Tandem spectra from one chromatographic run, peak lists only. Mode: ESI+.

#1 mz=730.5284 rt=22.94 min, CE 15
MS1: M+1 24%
strong (>30%): 197.9608 197.9673 444.1178 523.7654 591.2431 730.5319
medium (5-30%): 87.0387 105.0993 117.0874 159.8815 192.9770 221.2783 249.8387 314.8899 322.0289 333.8465 336.2330 407.3629 421.8450 430.0335 464.0650 480.1538 491.3557 499.7521 518.7358 574.1346 631.4045 721.4662

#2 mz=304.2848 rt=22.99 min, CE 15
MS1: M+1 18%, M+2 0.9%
strong (>30%): 67.0203 91.0501 212.2272 213.2279 238.0400 304.2888
medium (5-30%): 54.9190 58.9771 65.0362 83.8798 143.0022 157.8130 158.1702 167.8375 178.0608 224.7647 225.8260 229.2501 233.7522 234.1299 234.1440 242.0228 243.9931 272.0038 278.6955 288.1581 291.1160 294.3452

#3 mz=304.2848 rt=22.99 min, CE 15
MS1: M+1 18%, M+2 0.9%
strong (>30%): 212.2266 304.2876
medium (5-30%): 91.0500 200.8793 213.2318 270.7574 278.9211 290.1954
weak (<5%): 92.0543 108.1151 135.0500 172.8440 201.7772 213.2263 288.1106

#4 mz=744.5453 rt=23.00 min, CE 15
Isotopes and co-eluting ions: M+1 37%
strong (>30%): 236.2179 267.8482 269.8059 406.3453 544.9265 609.4037 717.1058 744.5467
medium (5-30%): 295.3232 349.2777 400.2456 506.7596 511.9634 522.0214 522.2582 563.6246 566.1957 578.9941 598.7072 614.5050 637.7452 640.2007 663.2751 680.6872 691.5415 705.4780 727.5108 731.7955

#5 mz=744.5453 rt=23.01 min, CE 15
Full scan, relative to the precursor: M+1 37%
strong (>30%): 489.5746 502.0330 550.5696 568.5827 744.5383 744.5506
medium (5-30%): 60.0507 85.0988 86.1009 97.0959 155.1729 243.2209 248.8457 327.2582 331.2613 349.0743 400.3803 402.1761 403.8653 515.4709 520.4147 556.0654 636.0264 647.5560 681.2385 701.9230 712.4806 717.8901

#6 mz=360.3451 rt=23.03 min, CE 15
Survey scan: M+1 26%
strong (>30%): 268.2868 360.3450
medium (5-30%): 91.0505
weak (<5%): 60.0117 82.1077 92.0505 119.0800 122.9497 138.0135 179.9912 183.9888 186.9210 189.0815 208.1030 216.2222 222.2174 234.8861 255.3110 269.2864 269.2921 270.2953 301.0897 302.3479 305.0872 317.7271 321.8015 339.2351 354.7205

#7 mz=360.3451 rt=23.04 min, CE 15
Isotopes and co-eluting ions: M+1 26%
strong (>30%): 268.2864 360.3451
medium (5-30%): 91.0503 269.2924
weak (<5%): 76.1039 81.9908 92.0526 170.0796 170.0876 184.0267 184.9518 184.9725 185.8143 224.1714 245.9533 252.7868 268.2000 285.7811 311.1178 311.7214 329.8771 335.0694 354.9814

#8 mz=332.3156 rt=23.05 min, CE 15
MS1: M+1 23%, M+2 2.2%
strong (>30%): 240.2573 332.3152
medium (5-30%): 91.0503 119.0797 241.2542
weak (<5%): 92.0539 105.0678 115.0498 134.0883 142.0699 156.0809 162.1946 205.0601 209.1856 212.2260 212.2300 226.0477 234.2776 240.7758 241.2626 255.9029 262.2959 266.3136 269.2416 270.8387 311.0600 315.6757 328.8553

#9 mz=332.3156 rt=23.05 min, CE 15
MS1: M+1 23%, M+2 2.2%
strong (>30%): 240.2569 332.3156
medium (5-30%): 91.0507 119.0792
weak (<5%): 58.0611 63.0182 63.0216 64.9695 66.9751 93.0678 103.0474 104.0578 110.0909 117.0648 149.0508 212.2245 213.2290 214.2386 229.1482 232.1809 238.2389 241.2604 241.2696 241.9900 242.2621 248.0464 270.7329 275.1465

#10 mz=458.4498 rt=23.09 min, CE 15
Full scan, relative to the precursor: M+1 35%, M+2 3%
strong (>30%): 366.3904 458.4496
medium (5-30%): 68.0412 134.0280 172.9891 180.9502 198.2190 201.0200 207.9294 212.2272 220.2657 223.8024 269.2289 269.2670 278.7350 293.0370 311.7135 334.7376 344.7867 358.8698 359.3904 360.1029 360.7789 363.2918 367.3986 401.7082 417.7654 452.1000

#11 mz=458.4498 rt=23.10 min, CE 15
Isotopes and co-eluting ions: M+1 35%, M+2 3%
strong (>30%): 366.3893 458.4489
medium (5-30%): 174.1449 198.2112 212.2271 219.8576 293.8136 332.1634 362.0521 374.3054
weak (<5%): 83.0828 137.0191 137.9592 156.0142 218.8182 227.8814 239.9440 296.2159 301.2969 367.2052 367.3958 368.3966 385.1265 413.6835 439.8400 446.1808 450.3465 450.9535

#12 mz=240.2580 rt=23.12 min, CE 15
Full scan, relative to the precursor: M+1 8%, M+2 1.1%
strong (>30%): 52.0276 90.0646 90.8627 97.1108 102.8698 102.9261 128.8803 161.8625 192.9917 197.0977 211.1374 215.0912 221.0911 224.1588 237.1900
medium (5-30%): 96.9137 97.0915 99.1366 104.9353 111.0481 113.0542 116.9812 180.0334 190.8770 194.8098 197.1036 219.0668 219.2646

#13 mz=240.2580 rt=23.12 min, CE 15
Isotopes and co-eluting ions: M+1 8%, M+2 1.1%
strong (>30%): 240.2567
medium (5-30%): 55.0511 93.0639 98.9725 145.1484 179.0574 179.8055 216.0467 216.0704

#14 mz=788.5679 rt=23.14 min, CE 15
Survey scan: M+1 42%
strong (>30%): 134.9048 219.2225 248.9066 273.9940 293.7520 299.9709 327.3018 366.0800 387.4777 399.6603 410.4939 438.1194 453.0118 463.3886 625.6506 638.7899 678.5673 702.1708 747.3997 747.7908 762.9578 765.7252 771.5394 772.5383 773.4023 776.7466 781.3531 788.5656

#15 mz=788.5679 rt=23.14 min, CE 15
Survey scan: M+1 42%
strong (>30%): 788.5646
medium (5-30%): 89.0574 105.0225 177.1022 232.1862 352.7266 362.7427 376.2955 384.7753 389.8558 394.3189 401.3123 403.4699 440.7833 504.0190 543.0519 596.1512 612.0286 630.8167 655.9565 668.2828 697.3158 716.2401 755.7327 769.7463 769.7588 776.1991 782.2880

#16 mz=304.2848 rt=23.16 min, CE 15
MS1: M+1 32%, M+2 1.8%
strong (>30%): 212.2267 304.2835
medium (5-30%): 84.0589 91.0494 192.9692 213.2354 242.2212 261.8322 267.9874
weak (<5%): 83.8900 92.0552 131.0943 149.8601 234.7421 245.8668 250.1357 295.0624

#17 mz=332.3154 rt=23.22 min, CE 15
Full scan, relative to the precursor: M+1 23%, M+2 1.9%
strong (>30%): 240.2567 332.3151
medium (5-30%): 91.0500 241.2592
weak (<5%): 65.0360 92.0539 119.0799

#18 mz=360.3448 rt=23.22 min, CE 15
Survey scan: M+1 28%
strong (>30%): 268.2867 360.3457
medium (5-30%): 91.0511 269.2916
weak (<5%): 58.0625 58.0654 65.0344 134.9877 164.9451 203.0670 213.9002 222.8853 268.7749 269.2824 270.2881 271.3014 276.2230 292.7400 318.3558 322.6936 333.2771 344.3240 347.2176 348.9813

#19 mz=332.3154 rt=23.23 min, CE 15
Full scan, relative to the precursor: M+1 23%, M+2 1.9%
strong (>30%): 240.2565 332.3147
medium (5-30%): 91.0503 241.2598
weak (<5%): 92.0522 119.0792

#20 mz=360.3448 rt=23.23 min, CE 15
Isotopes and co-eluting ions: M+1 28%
strong (>30%): 268.2869 360.3447
medium (5-30%): 91.0497 269.2845 269.2951
weak (<5%): 65.0333 119.0835 132.0419 226.2350 240.2598 246.1156 250.3062 264.7519 268.7549 275.7255 282.0424

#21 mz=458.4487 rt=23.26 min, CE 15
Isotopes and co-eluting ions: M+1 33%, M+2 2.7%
strong (>30%): 458.4493
medium (5-30%): 189.8686 212.2274 354.1703 366.3876 366.3968 367.3889 370.0470 370.6733 387.9026 420.2766
weak (<5%): 58.0614 85.0271 198.2126 231.2017 239.1865 245.9946 280.0495 288.0080 290.0346 306.7966 329.1828 361.0966 377.8104 381.1084 414.2260 415.4815 453.3866

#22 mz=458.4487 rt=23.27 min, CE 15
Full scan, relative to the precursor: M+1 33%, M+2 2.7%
strong (>30%): 212.2263 362.2432 366.3903 458.4503
medium (5-30%): 62.8903 63.0075 65.0372 68.9462 91.0505 99.0285 121.0581 132.0090 142.9428 170.8742 213.2292 213.2350 250.0312 323.2261 357.9862 359.7646 367.3874 367.4000 390.7444 390.9743 393.2689 405.2893 428.3114 440.1983

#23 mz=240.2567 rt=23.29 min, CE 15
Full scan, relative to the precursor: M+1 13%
strong (>30%): 240.2583
medium (5-30%): 53.9446 58.9186 65.0873 72.0723 84.9906 94.8602 105.9851 116.1498 118.9202 135.0085 146.9686 150.8236 155.8280 164.9815 175.2193 179.9895 181.0011 187.1245 195.9027 196.8992 225.8325 227.0457 230.9702 238.2061

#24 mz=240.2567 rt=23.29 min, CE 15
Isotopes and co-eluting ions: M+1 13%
strong (>30%): 140.0002 240.2559
medium (5-30%): 98.9723 105.8455 106.1139 188.1671 199.9661

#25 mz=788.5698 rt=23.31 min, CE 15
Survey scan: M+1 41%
strong (>30%): 738.4614 788.5728
medium (5-30%): 92.8823 128.0827 136.8928 214.1901 217.1923 235.7601 317.8170 365.1067 366.9719 432.6662 453.8895 466.8937 468.0647 470.6736 494.5210 516.8560 552.8035 572.7333 577.6660 581.3718 610.2690 617.8188 638.1436 644.1650 670.3719 677.5502

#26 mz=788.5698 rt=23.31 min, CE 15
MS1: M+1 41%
strong (>30%): 788.5698
medium (5-30%): 99.0763 117.0846 133.0785 173.1493 177.1051 193.7794 233.8615 335.6846 390.2909 421.7345 443.7203 444.1522 501.5391 503.7041 511.3211 521.3856 529.0070 580.6465 588.3345 667.5017 672.1020 682.4139 710.0706 722.0793 753.0127 753.2467 771.5524

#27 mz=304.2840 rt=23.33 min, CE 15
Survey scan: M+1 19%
strong (>30%): 212.2298 304.2826
medium (5-30%): 53.0255 65.0363 66.0499 68.9961 91.0494 103.9856 126.1312 138.0964 157.1136 158.9445 171.8163 180.0444 180.8297 200.0572 204.1492 208.0902 212.7835 232.0877 235.9999 239.0298 242.7354 269.7220 274.3232 289.9378 290.6826 293.2668

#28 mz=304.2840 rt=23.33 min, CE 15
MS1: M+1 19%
strong (>30%): 212.2263 304.2858
medium (5-30%): 91.0487 91.0525 92.0522 212.2186 213.2297 240.8219 277.0259 295.0765
weak (<5%): 74.0930 277.1368

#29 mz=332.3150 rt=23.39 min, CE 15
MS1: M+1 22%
strong (>30%): 240.2570 332.3153
medium (5-30%): 91.0504 241.2601
weak (<5%): 58.0638 65.0362 92.0535 119.0810 171.9266 241.2653 242.2645

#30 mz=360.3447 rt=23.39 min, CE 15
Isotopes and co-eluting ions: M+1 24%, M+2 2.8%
strong (>30%): 268.2864 360.3437
medium (5-30%): 91.0501 269.2886
weak (<5%): 119.0802 119.8444 130.8379 158.8718 174.1765 202.0147 204.2397 217.8054 229.1952 239.1392 261.7247 266.7272 268.7175 270.2809 294.7404 332.6535 341.0045 343.0668

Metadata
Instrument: Waters SYNAPT G2-S
